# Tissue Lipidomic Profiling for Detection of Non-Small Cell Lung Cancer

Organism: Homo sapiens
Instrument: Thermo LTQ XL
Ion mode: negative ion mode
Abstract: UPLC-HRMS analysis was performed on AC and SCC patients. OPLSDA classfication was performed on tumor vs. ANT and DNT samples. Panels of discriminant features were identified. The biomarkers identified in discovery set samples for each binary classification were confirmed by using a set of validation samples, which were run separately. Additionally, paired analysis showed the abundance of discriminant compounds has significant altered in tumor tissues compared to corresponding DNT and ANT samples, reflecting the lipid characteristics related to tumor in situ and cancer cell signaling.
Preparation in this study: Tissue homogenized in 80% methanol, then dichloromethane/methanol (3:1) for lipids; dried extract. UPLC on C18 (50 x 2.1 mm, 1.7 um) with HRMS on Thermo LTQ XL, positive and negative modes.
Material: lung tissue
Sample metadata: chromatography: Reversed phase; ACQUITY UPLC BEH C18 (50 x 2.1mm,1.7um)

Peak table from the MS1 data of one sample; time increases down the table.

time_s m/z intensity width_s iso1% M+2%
748 229.1435 2.9e4 14 - -
749 694.5808 3.1e4 24 - -
750 797.6501 3.6e5 34 - -
750 1183.7985 2.6e5 18 - -
750 674.6086 1.7e5 25 49 14
750 927.6664 7.7e4 22 - -
750 973.6447 3.8e4 23 - -
750 214.6710 2.9e4 25 - -
750 299.2585 2.7e4 29 - -
751 925.6612 3.8e5 40 - -
751 704.5588 1.2e5 27 - -
751 909.6457 5.6e4 24 - -
751 159.1012 4.0e4 24 - -
751 768.5953 3.6e4 32 - -
751 902.7045 3.4e4 35 - -
751 850.6452 3.1e4 11 - -
751 715.5460 2.8e4 25 - -
751 215.9926 2.7e4 15 - -
753 734.5810 1.5e5 26 - -
753 214.4202 5.1e4 33 - -
753 867.5939 3.5e4 45 - -
755 133.9980 5.1e5 14 - -
755 755.5780 2.0e5 51 - -
755 146.0443 7.8e4 64 - -
755 901.7010 6.8e4 23 - -
755 742.5948 4.0e4 18 - -
755 677.5440 3.3e4 73 - -
755 123.0184 3.1e4 14 - -
755 311.2009 2.7e4 14 - -
756 798.6536 2.0e5 20 - -
756 857.7621 1.0e5 29 - -
756 703.5988 3.6e4 39 - -
756 197.0092 3.0e4 6 - -
757 1016.7242 4.0e5 28 63 -
757 926.6650 2.1e5 45 - -
757 731.5755 8.6e4 27 - -
757 836.6298 5.1e4 48 - -
757 137.0341 3.9e4 113 - -
757 724.5257 3.6e4 54 - -
757 880.6073 3.5e4 11 - -
757 667.5982 3.5e4 16 - -
757 122.0061 2.8e4 50 - -
758 861.6867 1.4e5 36 - -
760 126.0010 6.9e4 55 - -
760 125.8985 3.4e4 34 - -
760 117.0541 2.9e4 85 - -
761 754.5745 4.3e5 47 - -
761 791.5969 2.7e4 8 - -
762 133.9980 4.8e5 8 - -
762 178.9764 3.2e5 303 - -
762 194.0095 4.5e4 58 - -
762 239.0586 4.1e4 15 - -
762 127.0133 3.9e4 111 - -
762 170.0094 3.1e4 42 - -
762 115.0020 2.8e4 40 - -
762 163.0499 2.8e4 13 - -
762 1019.7320 2.6e4 14 - -
763 171.0650 5.6e4 138 - -
763 223.0272 4.0e4 23 - -
763 772.5485 3.3e4 46 - -
763 327.2533 3.2e4 29 - -
763 169.0501 3.1e4 15 - -
763 167.0084 2.9e4 16 - -
763 127.0749 2.6e4 13 - -
764 803.5752 4.1e4 16 - -
764 709.5690 4.0e4 21 - -
764 179.0700 2.9e4 18 - -
765 677.5839 5.7e4 22 - -
765 1173.2919 3.3e4 11 73 89
765 873.6783 3.2e4 9 - -
765 163.0387 3.1e4 127 - -
765 226.0357 2.7e4 9 - -
765 901.6540 2.7e4 19 - -
767 592.5657 6.9e4 21 - -
767 938.6555 3.3e4 11 - -
767 173.0450 3.0e4 32 - -
767 970.7197 2.8e4 15 - -
768 159.1012 3.2e4 8 - -
769 1171.2930 6.4e4 12 - -
769 735.5864 4.7e4 49 - -
769 101.0227 3.6e4 47 - -
769 876.6870 3.1e4 19 - -
769 144.0552 3.1e4 18 - -
769 165.0395 3.0e4 13 - -
769 177.0180 2.9e4 36 - -
769 1171.7945 2.9e4 16 - -
770 861.6406 1.5e5 61 - -
770 189.0069 4.5e4 43 - -
770 172.0965 2.9e4 27 - -
771 133.9980 5.0e5 10 - -
771 628.5431 4.3e5 41 45 -
771 631.5435 7.2e4 34 - -
771 936.6697 5.1e4 28 - -
771 831.7412 4.3e4 18 - -
771 127.0020 2.9e4 37 - -
772 155.0345 3.7e4 38 - -
774 249.9772 1.5e5 10 - -
774 730.6156 7.7e4 20 28 -
774 235.9250 7.1e4 17 - -
774 131.0334 6.2e4 29 - -
774 641.5811 5.1e4 22 - -
774 808.5906 3.2e4 29 - -
774 215.1278 3.0e4 20 - -
774 122.0312 2.9e4 13 - -
775 630.5399 1.3e5 44 - -
775 162.9811 4.3e4 33 - -
775 175.0247 3.6e4 21 - -
775 140.0338 3.1e4 29 - -
776 121.0027 3.4e5 21 - -
776 734.6289 1.2e5 23 - -
776 171.0186 5.4e4 45 - -
776 234.0146 3.8e4 19 - -
776 148.0501 2.9e4 15 - -
776 381.2792 2.9e4 9 - -
776 140.0239 2.8e4 23 - -
777 132.8663 1.8e5 35 - -
777 111.0071 3.4e4 12 - -
777 163.0135 2.9e4 8 - -
778 645.6004 1.1e5 27 - -
778 732.6117 4.4e4 22 - -
778 207.9749 3.8e4 65 - -
779 729.6122 1.5e5 24 - -
779 735.6322 5.5e4 17 - -
779 117.0176 4.6e4 81 - -
779 762.6254 4.1e4 19 - -
781 157.0855 4.7e4 83 - -
781 818.6481 3.2e4 22 - -
781 147.0284 2.9e4 47 - -
782 765.6050 6.6e4 20 - -
782 311.2222 3.6e4 93 - -
782 180.0035 3.1e4 10 - -
782 122.0061 2.7e4 9 - -
783 133.9980 5.1e5 8 - -
783 787.6193 6.1e4 29 64 -
783 113.0228 5.1e4 158 - -
783 295.2271 3.8e4 63 - -
783 213.1120 3.7e4 14 - -
783 987.6327 3.7e4 47 - -
783 112.9976 3.5e4 71 - -
784 644.5963 2.0e5 38 - -
784 256.9543 6.1e4 103 - -
784 115.0384 5.6e4 41 - -
784 179.0699 2.9e4 12 - -
784 747.5641 2.8e4 9 - -
784 193.0857 2.8e4 8 - -
784 626.5713 2.7e4 22 - -
784 140.0338 2.6e4 11 - -
785 145.9981 5.2e5 9 - -
785 761.6005 1.4e5 34 - -
785 764.6032 1.2e5 23 - -
785 657.5607 8.6e4 21 - -
785 618.5809 6.8e4 26 - -
785 134.0456 4.3e4 43 - -
785 299.2584 2.9e4 13 - -
785 144.0552 2.7e4 14 - -
785 938.7808 2.6e4 7 - -
786 718.5972 3.5e4 29 - -
786 132.0551 3.3e4 20 - -
789 221.1536 6.0e4 43 - -
789 127.0384 3.3e4 31 - -
789 113.0591 3.1e4 11 - -
789 183.0654 2.6e4 7 - -
790 133.9980 5.1e5 6 - -
790 769.6216 3.3e5 29 58 -
790 738.5856 7.2e4 23 - -
790 228.0152 3.3e4 23 - -
790 249.1488 2.9e4 7 - -
790 167.0699 2.6e4 7 - -
790 109.9980 2.6e4 8 - -
791 683.5747 3.2e5 33 - -
791 198.0397 3.1e4 10 - -
792 710.6016 4.1e4 28 - -
792 687.5877 4.1e4 9 - -
792 197.0092 3.1e4 14 - -
792 172.0965 3.1e4 17 - -
792 199.0964 2.9e4 35 - -
793 171.1013 6.0e4 36 - -
793 308.0980 4.7e4 35 - -
793 127.0133 3.7e4 17 - -
793 150.0010 3.3e4 48 - -
795 739.5888 3.6e4 15 - -
796 133.9979 5.1e5 5 - -
796 654.5586 4.8e5 28 - -
796 655.5621 4.6e5 47 40 -
796 684.5775 9.7e4 34 - -
796 784.6091 9.2e4 19 59 -
797 890.6384 1.2e5 20 70 -
797 743.6065 1.1e5 20 55 -
797 772.5106 7.8e4 37 - -
797 706.5893 6.3e4 15 - -
797 151.0386 3.8e4 81 - -
797 155.0698 3.4e4 40 - -
797 700.9065 3.2e4 10 - -
798 145.9980 5.2e5 14 - -
798 121.0027 4.0e5 50 - -
798 716.6191 2.5e5 19 51 -
798 670.5980 1.5e5 19 46 -
798 893.6651 1.1e5 7 - -
798 666.0584 7.0e4 77 - -
798 133.0392 3.8e4 133 - -
798 163.0135 3.4e4 12 - -
799 860.6378 3.1e5 21 - -
799 900.6491 8.8e4 22 - -
799 743.5760 8.4e4 20 - -
799 918.6206 8.4e4 23 - -
799 862.6740 7.5e4 7 56 -
799 381.2791 6.8e4 17 - -
799 936.5786 5.7e4 8 - -
799 325.2165 5.5e4 12 - -
799 141.0192 5.3e4 8 - -
799 662.5703 5.0e4 10 - -
799 158.9771 3.2e4 30 - -
800 871.6594 4.5e5 8 39 20
800 696.6136 2.3e5 31 55 -
800 808.6655 2.0e5 10 50 -
800 1183.7982 1.8e5 15 - -
800 775.9497 1.7e5 20 - -
800 835.6247 1.5e5 56 - -
800 773.5327 1.4e5 23 - -
800 793.6160 6.6e4 21 - -
800 936.6683 5.6e4 14 - -
802 746.5646 2.7e5 13 40 14
802 781.5936 2.4e5 21 - -
802 870.6632 2.2e5 25 - -
802 848.6134 2.0e5 13 54 -
802 990.7085 1.8e5 20 57 -
802 886.6521 1.7e5 16 58 -
802 946.6891 1.5e5 17 48 -
802 912.6701 1.2e5 20 - -
802 368.2668 6.5e4 20 - -
802 686.5847 4.7e4 31 - -
802 816.6108 4.1e4 9 - -
802 1181.7917 3.9e4 10 - -
802 177.0179 3.7e4 8 - -
803 831.5973 3.7e5 27 - -
803 899.6455 1.7e5 65 - -
803 627.5591 7.5e4 9 - -
803 144.0650 4.8e4 17 - -
803 880.6089 3.8e4 10 - -
804 1166.7766 2.9e5 9 74 33
804 866.5886 2.3e5 24 - -
804 1185.7336 2.1e5 16 72 -
804 705.5757 1.6e5 9 - -
804 792.6125 1.5e5 16 - -
804 1183.2963 1.4e5 21 - -
804 817.6410 1.2e5 21 - -
804 782.6490 1.2e5 16 64 -
804 481.3312 9.8e4 16 - -
804 762.9426 8.5e4 15 83 -
804 1106.0757 8.4e4 14 - -
804 1020.7190 5.7e4 14 - -
804 1154.7735 5.2e4 19 - -
804 716.5560 4.5e4 13 - -
804 869.6755 4.0e4 6 - -
805 777.9617 4.4e5 32 47 -
805 742.5384 3.5e5 34 - -
805 783.9657 3.3e5 12 91 -
805 769.5566 1.0e5 23 - -
805 1170.7895 9.4e4 17 71 -
805 721.5015 7.4e4 20 - -
805 717.5258 7.3e4 31 70 -
805 1198.8015 7.1e4 9 - -
805 636.5926 6.9e4 7 - -
805 914.5840 6.5e4 28 - -
805 797.9632 4.2e4 14 - -
806 824.6152 4.0e5 12 50 -
806 814.5585 3.7e5 38 42 -
806 920.6747 3.6e5 9 67 -
806 861.5486 3.2e5 29 - -
806 856.6104 2.9e5 25 - -
806 854.5902 2.5e5 24 60 -
806 880.6876 2.0e5 10 49 -
806 840.5709 1.7e5 36 - -
806 459.3258 1.7e5 31 47 -
806 742.5739 1.4e5 14 - -
806 927.6725 1.3e5 10 47 -
806 1145.0953 1.2e5 16 77 74
806 857.6292 1.2e5 10 - -
806 882.6227 1.2e5 21 - -
806 799.6629 1.1e5 17 - -
806 762.5641 8.6e4 17 - -
806 688.5871 6.4e4 31 - -
806 1185.3041 6.4e4 17 - -
806 911.5657 6.3e4 19 - -
806 186.1122 5.5e4 42 - -
806 185.0806 4.4e4 13 - -
806 179.0448 4.3e4 31 - -
807 775.5482 4.8e5 37 76 -
807 191.0185 2.2e5 32 - -
807 843.6560 2.1e5 23 - -
807 835.5316 2.1e5 27 - -
807 869.6093 1.6e5 34 - -
807 790.5951 1.6e5 24 - -
807 776.4526 1.5e5 15 - -
807 505.3314 1.4e5 23 38 -
807 423.3260 1.3e5 24 38 -
807 939.6831 1.1e5 7 - -
807 769.9501 9.5e4 31 - -
807 762.5283 9.0e4 41 - -
807 736.5277 8.5e4 23 - -
807 768.5901 8.0e4 15 - -
807 584.5243 7.2e4 27 - -
807 611.5436 6.9e4 36 - -
807 919.6245 6.2e4 22 - -
807 134.8931 6.1e4 15 - -
807 1190.8067 6.1e4 9 - -
809 668.5745 4.4e5 13 - -
809 794.5685 2.5e5 42 - -
809 670.5735 1.7e5 10 - -
809 1178.7753 1.7e5 20 77 -
809 867.5937 1.2e5 22 - -
809 803.5631 1.1e5 38 - -
809 938.6841 9.5e4 16 - -
809 796.5815 8.6e4 22 - -
809 1152.7606 8.5e4 19 - -
809 958.5161 7.6e4 28 - -
809 1170.2880 6.4e4 23 105 -
809 773.6475 6.1e4 20 - -
810 680.6096 4.6e5 13 - -
810 695.5940 3.7e5 15 61 -
810 1187.7466 2.0e5 21 81 27
810 862.5528 1.8e5 25 - -
810 700.6011 1.7e5 10 - -
810 716.5227 1.3e5 36 - -
810 804.6307 1.3e5 32 44 -
810 886.7019 7.9e4 13 - -
810 920.6343 6.6e4 20 - -
811 833.6108 4.1e5 16 - -
811 887.5599 3.8e5 27 48 17
811 894.6209 3.6e5 14 54 -
811 868.6053 3.1e5 31 - -
811 813.5465 2.8e5 32 - -
811 778.6163 2.2e5 10 45 -
811 1177.1773 1.7e5 17 - -
811 774.5374 1.7e5 28 - -
811 743.5426 1.7e5 31 - -
811 701.6033 1.6e5 9 39 -
811 834.5275 1.4e5 27 - -
811 913.5807 1.1e5 32 - -
811 894.6628 1.1e5 22 62 -
811 764.5808 9.5e4 28 58 -
811 727.5469 8.6e4 39 - -
811 828.5746 8.2e4 13 - -
811 792.5818 5.8e4 16 - -
811 146.0444 5.4e4 8 - -
811 868.6439 4.6e4 24 - -
812 913.6622 3.8e5 15 51 18
812 720.5750 3.3e5 9 50 -
812 785.6508 3.2e5 9 51 -
812 836.5417 2.6e5 34 70 -
812 768.5515 2.3e5 27 - -
812 642.5591 2.1e5 8 65 48
812 777.5606 2.0e5 35 - -
812 727.6200 1.3e5 9 43 -
812 1177.7985 1.3e5 10 72 -
812 892.6055 9.7e4 24 - -
812 791.5975 7.8e4 32 - -
812 883.6256 7.6e4 27 - -
812 837.6427 6.8e4 8 - -
812 675.4936 6.3e4 7 - -
812 1161.7348 5.3e4 7 - -
812 211.4202 5.1e4 5 - -
812 149.0229 4.4e4 9 - -
813 704.6188 5.3e5 10 52 16
813 877.6990 4.5e5 14 43 14
813 669.5777 3.5e5 13 - -
813 863.5636 3.5e5 31 59 -
813 839.5618 2.8e5 38 - -
813 802.5590 2.4e5 34 - -
813 1004.7243 2.1e5 9 63 27
813 752.5542 2.1e5 42 - -
813 760.5118 2.0e5 22 - -
813 673.4804 1.8e5 41 - -
813 776.6004 1.2e5 13 - -
813 1175.1770 1.1e5 21 - -
813 681.6131 8.9e4 15 - -
813 1159.1661 8.7e4 19 71 -
813 959.0174 8.7e4 10 - -
813 698.5847 8.4e4 14 - -
813 889.7014 6.7e4 10 - -
813 841.5758 6.6e4 29 - -
813 816.6127 4.3e4 14 - -
814 812.5427 5.2e5 37 - -
814 684.6137 3.6e5 10 51 -
814 820.6429 2.7e5 10 52 -
814 702.5425 2.1e5 27 48 -
814 959.5226 2.0e5 25 - -
814 1086.1274 1.7e5 22 89 55
814 610.5399 1.5e5 31 - -
814 1085.1288 1.4e5 17 - -
814 694.5958 1.2e5 23 - -
814 874.6697 8.3e4 23 - -
814 215.0197 5.8e4 15 - -
814 208.0253 5.2e4 13 - -
814 227.0200 5.1e4 10 - -
814 135.0014 4.0e4 12 - -
815 948.7044 2.8e5 10 50 -
815 803.6264 2.3e5 45 - -
815 752.5994 1.4e5 9 52 -
815 850.6316 1.2e5 9 53 -
